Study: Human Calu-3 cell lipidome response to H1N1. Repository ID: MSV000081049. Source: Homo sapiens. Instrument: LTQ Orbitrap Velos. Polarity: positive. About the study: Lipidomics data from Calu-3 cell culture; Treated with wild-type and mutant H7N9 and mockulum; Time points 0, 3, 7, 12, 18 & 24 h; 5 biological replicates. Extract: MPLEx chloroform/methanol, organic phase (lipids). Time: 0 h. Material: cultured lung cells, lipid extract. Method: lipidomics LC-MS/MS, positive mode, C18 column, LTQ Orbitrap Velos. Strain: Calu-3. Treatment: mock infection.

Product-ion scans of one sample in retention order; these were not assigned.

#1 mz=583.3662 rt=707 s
97.0760 (int. 65)
106.8934 (int. 8)
109.0704 (int. 5)
203.8461 (int. 6)
252.0357 (int. 6)
319.0940 (int. 7)
323.2120 (int. 6)
410.8914 (int. 6)
427.9207 (int. 6)
481.7148 (int. 6)
525.2503 (int. 100)
543.2540 (int. 95)
545.5244 (int. 6)
561.2659 (int. 18)

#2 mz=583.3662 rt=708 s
375.7146 (int. 7)
446.2258 (int. 8)
451.3815 (int. 9)
453.4652 (int. 7)
489.1085 (int. 8)
509.1670 (int. 7)
523.3325 (int. 26)
525.3083 (int. 100)
548.0572 (int. 9)
550.7974 (int. 6)
551.4848 (int. 11)
563.1879 (int. 11)
565.2744 (int. 31)
566.1544 (int. 10)

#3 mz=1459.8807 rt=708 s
974.5061 (int. 29)
975.4529 (int. 43)
977.3616 (int. 23)
1129.7826 (int. 25)
1135.4291 (int. 100)
1146.3767 (int. 27)
1155.2546 (int. 39)
1163.6200 (int. 38)
1339.7820 (int. 34)
1361.0879 (int. 35)
1381.7283 (int. 66)
1399.6030 (int. 31)
1402.7744 (int. 27)
1418.5614 (int. 25)

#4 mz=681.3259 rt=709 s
195.0134 (int. 19)
307.1188 (int. 12)
308.2031 (int. 13)
493.1846 (int. 8)
549.0411 (int. 23)
552.0167 (int. 24)
557.2747 (int. 8)
574.6010 (int. 27)
621.2520 (int. 16)
622.1443 (int. 7)
625.4151 (int. 12)
636.4478 (int. 15)
645.0826 (int. 12)
663.4154 (int. 100)

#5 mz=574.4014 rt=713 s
385.2448 (int. 5)
389.3255 (int. 30)
431.1435 (int. 18)
451.2637 (int. 5)
487.3522 (int. 100)
488.3032 (int. 8)
518.1334 (int. 6)
530.3823 (int. 13)
534.4122 (int. 4)
539.3567 (int. 12)
552.9431 (int. 4)
556.3513 (int. 40)
557.3354 (int. 16)
565.6271 (int. 4)

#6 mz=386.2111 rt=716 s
91.0544 (int. 12)
105.0338 (int. 3)
159.0806 (int. 14)
187.1120 (int. 6)
215.1429 (int. 55)
257.0575 (int. 6)
308.1370 (int. 2)
313.1201 (int. 100)
345.1348 (int. 5)
375.1559 (int. 2)

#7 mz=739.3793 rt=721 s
455.2710 (int. 40)
500.2687 (int. 25)
551.3698 (int. 47)
573.2982 (int. 40)
607.1361 (int. 52)
641.5367 (int. 60)
678.2936 (int. 34)
680.8243 (int. 75)
682.4401 (int. 43)
683.2261 (int. 51)
695.3329 (int. 45)
703.4923 (int. 34)
720.6068 (int. 44)
721.5142 (int. 100)

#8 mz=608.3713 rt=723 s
267.2646 (int. 5)
423.4488 (int. 5)
528.3016 (int. 6)
548.2556 (int. 65)
549.2827 (int. 51)
550.2782 (int. 26)
551.2785 (int. 29)
553.0054 (int. 100)
558.4612 (int. 6)
566.2666 (int. 8)
572.2262 (int. 8)
590.5417 (int. 19)
591.3660 (int. 65)
600.1248 (int. 5)

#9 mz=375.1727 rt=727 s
263.0470 (int. 48)
319.1095 (int. 100)
375.1723 (int. 57)

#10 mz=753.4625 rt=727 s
98.9844 (int. 100)
133.0857 (int. 1)
155.0468 (int. 25)
211.1093 (int. 24)
267.1721 (int. 12)
375.1700 (int. 3)
431.2264 (int. 2)
655.4982 (int. 2)

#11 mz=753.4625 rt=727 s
211.0926 (int. 6)
219.0678 (int. 5)
267.0952 (int. 94)
278.2745 (int. 7)
310.3230 (int. 7)
623.3785 (int. 7)
629.5989 (int. 9)
655.4690 (int. 24)
667.5745 (int. 9)
697.3922 (int. 16)
709.2466 (int. 7)
734.5140 (int. 10)
735.5272 (int. 100)
736.5374 (int. 82)

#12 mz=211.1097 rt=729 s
98.9724 (int. 8)
123.1305 (int. 4)
127.1365 (int. 7)
133.0641 (int. 6)
141.0649 (int. 17)
150.9831 (int. 8)
155.0096 (int. 100)
165.2008 (int. 12)
169.0161 (int. 16)
193.1119 (int. 29)
194.1146 (int. 5)

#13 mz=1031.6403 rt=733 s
154.0876 (int. 11)
181.7914 (int. 10)
279.0526 (int. 9)
345.8279 (int. 12)
376.1577 (int. 12)
399.8772 (int. 10)
531.2637 (int. 25)
545.2312 (int. 12)
662.2137 (int. 10)
662.4945 (int. 9)
897.4406 (int. 9)
919.3791 (int. 26)
975.4408 (int. 100)
976.4410 (int. 43)

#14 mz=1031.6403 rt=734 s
531.4993 (int. 13)
545.2750 (int. 8)
733.4147 (int. 12)
891.5485 (int. 9)
919.4188 (int. 10)
920.4377 (int. 13)
938.5475 (int. 8)
974.6345 (int. 38)
975.5708 (int. 100)
976.6477 (int. 40)
1012.6390 (int. 10)
1013.6943 (int. 38)
1014.6705 (int. 36)
1031.6301 (int. 95)

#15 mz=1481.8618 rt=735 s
531.4424 (int. 37)
995.5895 (int. 14)
996.6085 (int. 100)
998.4823 (int. 25)
1156.4705 (int. 30)
1192.3936 (int. 21)
1334.2365 (int. 23)
1409.4432 (int. 16)
1416.1158 (int. 14)
1417.6149 (int. 14)
1421.1885 (int. 25)
1426.9747 (int. 37)
1429.6136 (int. 14)
1464.5227 (int. 37)

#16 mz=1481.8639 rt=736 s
893.4181 (int. 11)
939.4686 (int. 15)
980.5002 (int. 22)
995.6830 (int. 100)
1043.3296 (int. 11)
1134.6218 (int. 17)
1143.7827 (int. 10)
1397.1168 (int. 20)
1426.0120 (int. 55)
1437.5732 (int. 11)
1461.7378 (int. 14)
1463.7710 (int. 47)
1464.3883 (int. 11)
1465.6472 (int. 21)

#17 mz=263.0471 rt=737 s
129.1259 (int. 5)
149.1581 (int. 5)
151.0788 (int. 4)
161.0305 (int. 1)
163.0806 (int. 3)
165.1460 (int. 13)
177.1946 (int. 1)
203.1776 (int. 9)
205.1807 (int. 2)
216.9766 (int. 4)
227.1882 (int. 4)
231.0331 (int. 3)
245.1636 (int. 100)
246.0902 (int. 2)

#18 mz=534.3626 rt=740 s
133.0869 (int. 1)
195.0025 (int. 6)
321.1132 (int. 1)
340.2932 (int. 2)
375.1718 (int. 9)
376.1750 (int. 40)
377.1777 (int. 51)
431.2361 (int. 4)
432.2373 (int. 42)
433.2406 (int. 100)
488.3007 (int. 9)
489.3028 (int. 66)
534.3599 (int. 28)

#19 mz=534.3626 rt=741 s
431.3114 (int. 2)
432.3229 (int. 5)
433.3159 (int. 17)
476.2864 (int. 1)
488.3946 (int. 20)
489.3216 (int. 100)
499.3536 (int. 2)
502.2740 (int. 2)
516.4357 (int. 3)
517.3518 (int. 3)
532.8378 (int. 1)

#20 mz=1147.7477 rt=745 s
509.4644 (int. 52)
729.2913 (int. 48)
783.8862 (int. 46)
1061.5428 (int. 74)
1062.4969 (int. 57)
1073.7966 (int. 42)
1104.9889 (int. 58)
1106.5635 (int. 100)
1116.7394 (int. 37)
1125.5481 (int. 61)
1132.3270 (int. 38)
1134.1353 (int. 52)
1137.5415 (int. 48)
1142.5933 (int. 52)

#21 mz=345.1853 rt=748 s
90.9770 (int. 11)
181.0878 (int. 7)
193.0791 (int. 9)
208.9871 (int. 8)
213.0371 (int. 9)
233.1032 (int. 14)
249.0563 (int. 8)
249.7771 (int. 12)
251.1153 (int. 58)
267.2288 (int. 10)
310.0628 (int. 10)
311.1953 (int. 6)
327.1270 (int. 100)
328.2664 (int. 6)

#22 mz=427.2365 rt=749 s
128.9923 (int. 16)
197.1768 (int. 16)
253.2477 (int. 14)
269.2018 (int. 80)
287.2770 (int. 15)
307.2307 (int. 17)
321.0187 (int. 18)
323.1185 (int. 25)
349.2244 (int. 46)
367.1303 (int. 27)
381.3628 (int. 12)
385.2041 (int. 12)
409.3426 (int. 100)
410.4134 (int. 10)

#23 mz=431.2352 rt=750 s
98.9843 (int. 100)
105.0339 (int. 1)
117.0696 (int. 2)
208.9530 (int. 37)
210.9498 (int. 17)
263.0489 (int. 2)
318.9222 (int. 2)
319.1093 (int. 33)
320.9187 (int. 6)
329.8465 (int. 1)
375.0050 (int. 1)
375.1719 (int. 100)
413.0771 (int. 3)
431.2332 (int. 5)

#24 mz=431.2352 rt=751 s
208.9315 (int. 4)
211.0528 (int. 1)
318.9214 (int. 15)
320.9328 (int. 36)
343.1305 (int. 1)
371.2388 (int. 1)
375.1586 (int. 100)
376.0802 (int. 1)
413.1778 (int. 1)

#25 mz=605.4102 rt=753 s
247.2079 (int. 5)
265.1907 (int. 17)
321.2319 (int. 9)
485.2675 (int. 5)
545.1586 (int. 13)
546.3550 (int. 19)
547.3434 (int. 100)
548.0800 (int. 5)
560.9703 (int. 8)
569.2192 (int. 6)
587.3355 (int. 21)
588.2712 (int. 8)
595.4862 (int. 5)
596.7534 (int. 5)

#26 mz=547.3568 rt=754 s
184.0457 (int. 4)
427.2720 (int. 6)
462.0708 (int. 4)
463.2281 (int. 4)
475.5482 (int. 9)
486.4434 (int. 3)
487.2826 (int. 41)
488.3015 (int. 5)
503.0216 (int. 5)
504.1687 (int. 3)
515.3664 (int. 3)
529.2454 (int. 20)
530.3591 (int. 100)
538.4932 (int. 56)

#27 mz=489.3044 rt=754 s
133.0862 (int. 3)
249.0897 (int. 7)
263.0478 (int. 5)
264.0511 (int. 5)
265.0517 (int. 3)
319.1095 (int. 17)
320.1123 (int. 37)
321.1153 (int. 41)
371.1612 (int. 5)
375.1716 (int. 9)
376.1756 (int. 63)
377.1779 (int. 100)
400.9843 (int. 3)
433.2434 (int. 3)

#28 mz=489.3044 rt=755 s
353.2510 (int. 2)
367.2357 (int. 1)
369.1831 (int. 4)
371.1897 (int. 1)
376.2748 (int. 4)
377.2390 (int. 13)
431.5259 (int. 4)
432.2925 (int. 28)
433.2491 (int. 100)
448.2083 (int. 3)
471.3181 (int. 5)
472.3356 (int. 13)
480.8625 (int. 2)
481.4908 (int. 1)

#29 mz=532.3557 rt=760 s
375.2136 (int. 2)
403.2737 (int. 1)
431.2155 (int. 23)
471.3172 (int. 1)
486.5405 (int. 3)
487.3368 (int. 100)
514.2959 (int. 1)
515.3629 (int. 35)

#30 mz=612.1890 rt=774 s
149.0450 (int. 24)
221.0841 (int. 29)
223.0516 (int. 26)
239.0941 (int. 19)
279.1143 (int. 52)
285.0098 (int. 18)
287.0074 (int. 19)
299.0622 (int. 16)
301.0605 (int. 14)
355.0699 (int. 67)
356.0702 (int. 36)
357.0680 (int. 100)
539.1005 (int. 28)
595.1595 (int. 21)

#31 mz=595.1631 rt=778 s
215.1234 (int. 5)
271.2844 (int. 8)
279.0557 (int. 14)
335.1832 (int. 37)
389.1025 (int. 7)
407.0781 (int. 11)
415.3388 (int. 7)
457.3939 (int. 7)
483.0604 (int. 19)
509.2102 (int. 9)
539.1285 (int. 100)
565.1818 (int. 44)
566.2764 (int. 17)
577.4442 (int. 5)

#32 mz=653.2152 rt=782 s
355.2698 (int. 11)
531.4060 (int. 9)
550.2099 (int. 7)
553.5742 (int. 9)
568.2463 (int. 11)
592.3096 (int. 19)
593.2267 (int. 13)
594.9813 (int. 17)
597.3872 (int. 100)
609.1555 (int. 8)
621.3283 (int. 8)
622.0878 (int. 11)
634.5195 (int. 15)
635.3818 (int. 43)

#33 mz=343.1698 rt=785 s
105.0797 (int. 10)
204.9454 (int. 16)
219.0996 (int. 5)
221.0605 (int. 5)
223.0371 (int. 49)
225.0886 (int. 8)
237.1152 (int. 11)
239.0380 (int. 10)
243.0334 (int. 15)
264.8168 (int. 7)
287.1665 (int. 14)
315.1775 (int. 4)
325.1871 (int. 42)
343.1650 (int. 100)

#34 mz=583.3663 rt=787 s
284.8453 (int. 12)
341.2651 (int. 15)
381.0214 (int. 12)
449.1479 (int. 18)
473.2436 (int. 36)
523.2305 (int. 27)
525.3547 (int. 76)
526.0419 (int. 17)
539.6744 (int. 17)
547.4183 (int. 14)
556.6686 (int. 14)
565.3695 (int. 100)
566.3177 (int. 32)
567.1331 (int. 16)

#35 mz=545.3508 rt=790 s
255.3008 (int. 15)
322.2921 (int. 17)
417.3058 (int. 16)
425.2223 (int. 30)
433.1519 (int. 21)
483.4070 (int. 18)
485.1323 (int. 31)
486.1430 (int. 22)
487.1548 (int. 23)
489.2616 (int. 23)
509.4293 (int. 43)
518.4288 (int. 16)
527.2961 (int. 100)
528.3456 (int. 78)

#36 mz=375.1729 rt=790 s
263.0467 (int. 47)
319.1093 (int. 100)
375.1719 (int. 55)

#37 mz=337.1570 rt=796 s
91.0540 (int. 2)
105.0337 (int. 2)
109.1014 (int. 1)
123.1160 (int. 1)
163.0436 (int. 1)
191.8501 (int. 1)
273.1252 (int. 1)
288.2254 (int. 1)
301.1586 (int. 1)
301.2587 (int. 1)
305.8735 (int. 1)
319.1389 (int. 1)
319.2640 (int. 1)
337.1556 (int. 100)

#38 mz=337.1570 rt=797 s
105.0733 (int. 11)
132.9557 (int. 10)
186.9958 (int. 6)
233.1781 (int. 30)
239.1975 (int. 6)
254.2415 (int. 8)
259.2401 (int. 8)
273.2088 (int. 13)
276.9637 (int. 13)
279.1405 (int. 13)
280.1944 (int. 8)
301.2585 (int. 6)
319.2917 (int. 100)
320.2450 (int. 18)

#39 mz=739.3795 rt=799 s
252.9815 (int. 35)
441.2229 (int. 7)
487.2717 (int. 8)
531.1701 (int. 8)
545.3478 (int. 100)
641.5367 (int. 31)
679.3424 (int. 15)
681.3528 (int. 13)
695.2998 (int. 13)
703.6212 (int. 13)
719.5370 (int. 6)
720.8107 (int. 18)
721.5579 (int. 26)
722.3855 (int. 14)

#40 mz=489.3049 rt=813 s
157.0229 (int. 2)
183.9965 (int. 2)
274.9754 (int. 3)
316.2928 (int. 3)
319.1068 (int. 4)
320.1131 (int. 13)
321.1153 (int. 16)
372.1916 (int. 3)
375.1657 (int. 12)
376.1758 (int. 63)
377.1779 (int. 100)
430.2161 (int. 3)
432.2253 (int. 4)
433.2406 (int. 19)

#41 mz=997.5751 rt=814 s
149.8342 (int. 1)
372.7184 (int. 2)
375.1594 (int. 6)
376.1614 (int. 3)
431.2156 (int. 3)
481.8083 (int. 2)
509.2793 (int. 56)
510.2822 (int. 100)
511.2852 (int. 60)
554.3488 (int. 2)
659.3105 (int. 1)
663.8847 (int. 2)
791.0010 (int. 2)
990.4352 (int. 2)

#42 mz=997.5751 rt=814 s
509.3095 (int. 82)
510.3530 (int. 100)
511.3786 (int. 58)
761.2990 (int. 4)
793.9467 (int. 2)
811.6222 (int. 6)
814.8806 (int. 2)
940.6936 (int. 7)
941.6688 (int. 10)
942.4291 (int. 2)
951.5177 (int. 3)
952.3358 (int. 2)
965.5597 (int. 4)
979.5461 (int. 4)

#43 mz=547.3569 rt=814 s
120.8384 (int. 20)
170.0574 (int. 19)
210.0518 (int. 20)
276.0627 (int. 21)
375.1638 (int. 100)
477.4651 (int. 21)
480.0899 (int. 23)
529.1964 (int. 33)

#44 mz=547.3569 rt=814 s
184.9592 (int. 1)
405.3415 (int. 9)
406.4535 (int. 1)
453.3643 (int. 1)
487.3642 (int. 27)
488.4027 (int. 2)
491.0285 (int. 3)
492.0796 (int. 2)
505.1352 (int. 2)
506.1864 (int. 4)
529.3146 (int. 14)
530.5629 (int. 12)
538.9225 (int. 4)
547.3646 (int. 100)

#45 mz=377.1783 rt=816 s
263.0465 (int. 15)
264.0502 (int. 59)
265.0525 (int. 76)
319.1084 (int. 3)
320.1127 (int. 34)
321.1154 (int. 100)
375.1475 (int. 1)
377.1783 (int. 31)

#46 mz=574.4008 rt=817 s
310.3118 (int. 6)
325.0336 (int. 6)
336.2394 (int. 9)
359.1806 (int. 4)
401.8258 (int. 5)
431.2283 (int. 17)
444.5445 (int. 5)
450.3044 (int. 6)
487.2625 (int. 100)
487.9517 (int. 7)
548.8549 (int. 6)
556.2616 (int. 16)
557.4681 (int. 19)
566.6008 (int. 7)

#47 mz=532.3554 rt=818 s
319.1104 (int. 2)
320.1114 (int. 3)
375.1725 (int. 46)
376.1751 (int. 99)
431.2336 (int. 26)
432.2375 (int. 100)
477.1239 (int. 1)
487.2948 (int. 3)
488.3002 (int. 39)

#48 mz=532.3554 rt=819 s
431.2542 (int. 6)
432.2028 (int. 18)
487.4252 (int. 13)
488.2842 (int. 100)

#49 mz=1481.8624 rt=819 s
752.7948 (int. 4)
755.5864 (int. 7)
823.5813 (int. 6)
878.0006 (int. 4)
939.5305 (int. 10)
995.6342 (int. 100)
996.7952 (int. 7)
1013.5887 (int. 7)
1079.5161 (int. 3)
1410.6398 (int. 4)
1421.4939 (int. 38)
1425.9188 (int. 26)
1426.9005 (int. 6)
1443.6910 (int. 4)

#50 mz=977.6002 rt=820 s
319.1104 (int. 8)
320.1086 (int. 9)
321.1144 (int. 12)
375.1719 (int. 53)
376.1754 (int. 100)
377.1777 (int. 100)
378.1812 (int. 42)
379.1818 (int. 7)
415.1863 (int. 6)
431.2335 (int. 12)
432.2377 (int. 32)
433.2411 (int. 40)
434.2440 (int. 20)
489.3025 (int. 6)

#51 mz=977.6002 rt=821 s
321.0181 (int. 14)
375.2338 (int. 34)
376.2126 (int. 55)
377.2056 (int. 35)
378.2193 (int. 25)
431.3658 (int. 22)
432.2476 (int. 30)
433.3088 (int. 42)
434.3057 (int. 27)
487.3631 (int. 14)
488.2823 (int. 74)
489.3247 (int. 100)
490.2784 (int. 75)
491.3907 (int. 33)

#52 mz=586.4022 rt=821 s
357.2661 (int. 5)
431.2620 (int. 4)
487.3915 (int. 27)
525.3629 (int. 9)
526.3224 (int. 100)
527.3808 (int. 9)
530.2119 (int. 3)
531.3265 (int. 3)
544.2249 (int. 10)
545.3216 (int. 13)
550.3359 (int. 4)
551.3137 (int. 3)
568.3971 (int. 10)
569.3837 (int. 27)

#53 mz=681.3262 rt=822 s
195.0656 (int. 100)
530.1233 (int. 9)
545.6401 (int. 7)
566.8831 (int. 11)
619.8788 (int. 10)
625.4929 (int. 8)
626.2551 (int. 10)
636.4014 (int. 8)
639.6216 (int. 20)
653.3309 (int. 7)
664.5278 (int. 14)
671.3867 (int. 9)
672.3237 (int. 11)
676.2697 (int. 7)

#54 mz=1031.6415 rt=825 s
531.3336 (int. 9)
545.3870 (int. 17)
633.2177 (int. 7)
973.6337 (int. 6)
974.5654 (int. 26)
975.5481 (int. 100)
976.4163 (int. 22)
995.5853 (int. 13)
1010.4363 (int. 10)
1012.5125 (int. 5)
1013.6033 (int. 16)
1015.1088 (int. 32)
1015.8048 (int. 5)
1017.4634 (int. 5)

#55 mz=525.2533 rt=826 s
184.0727 (int. 6)
185.0775 (int. 2)
186.0778 (int. 2)
279.7295 (int. 1)
325.9853 (int. 1)
393.9997 (int. 2)
469.2068 (int. 2)
525.2510 (int. 100)

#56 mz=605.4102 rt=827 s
151.0539 (int. 1)
249.2856 (int. 1)
265.2533 (int. 10)
267.2194 (int. 4)
321.2739 (int. 2)
363.0013 (int. 1)
509.3412 (int. 5)
531.5707 (int. 2)
545.2714 (int. 2)
546.3713 (int. 22)
547.3636 (int. 100)
549.3352 (int. 2)
587.4761 (int. 2)
588.3629 (int. 2)

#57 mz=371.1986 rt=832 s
101.1274 (int. 3)
145.1292 (int. 1)
151.1673 (int. 2)
158.9733 (int. 41)
165.0522 (int. 6)
195.1164 (int. 2)
210.9938 (int. 7)
215.1041 (int. 100)
271.0817 (int. 5)
311.1082 (int. 1)
315.2406 (int. 10)
323.2772 (int. 1)
328.9153 (int. 9)
353.1930 (int. 5)

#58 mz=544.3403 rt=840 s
184.0018 (int. 100)
361.3120 (int. 4)
439.2260 (int. 1)
471.2910 (int. 1)
485.2600 (int. 46)
498.3811 (int. 3)
509.2791 (int. 1)
526.3501 (int. 97)
527.3748 (int. 4)

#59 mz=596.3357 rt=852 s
184.0109 (int. 100)
420.2026 (int. 3)
509.3411 (int. 4)
511.0201 (int. 3)
535.1336 (int. 5)
540.1995 (int. 3)
541.4078 (int. 5)
547.9758 (int. 4)
552.1370 (int. 7)
561.1652 (int. 4)
566.5353 (int. 5)
578.1810 (int. 8)
579.1418 (int. 5)
587.3730 (int. 5)

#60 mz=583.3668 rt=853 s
284.7965 (int. 17)
395.3177 (int. 9)
473.2220 (int. 100)
474.2256 (int. 8)
522.3508 (int. 7)
523.3201 (int. 31)
524.3191 (int. 11)
525.2612 (int. 55)
527.3584 (int. 8)
541.0253 (int. 13)
548.4008 (int. 10)
565.3265 (int. 56)
566.4224 (int. 47)
574.9513 (int. 7)
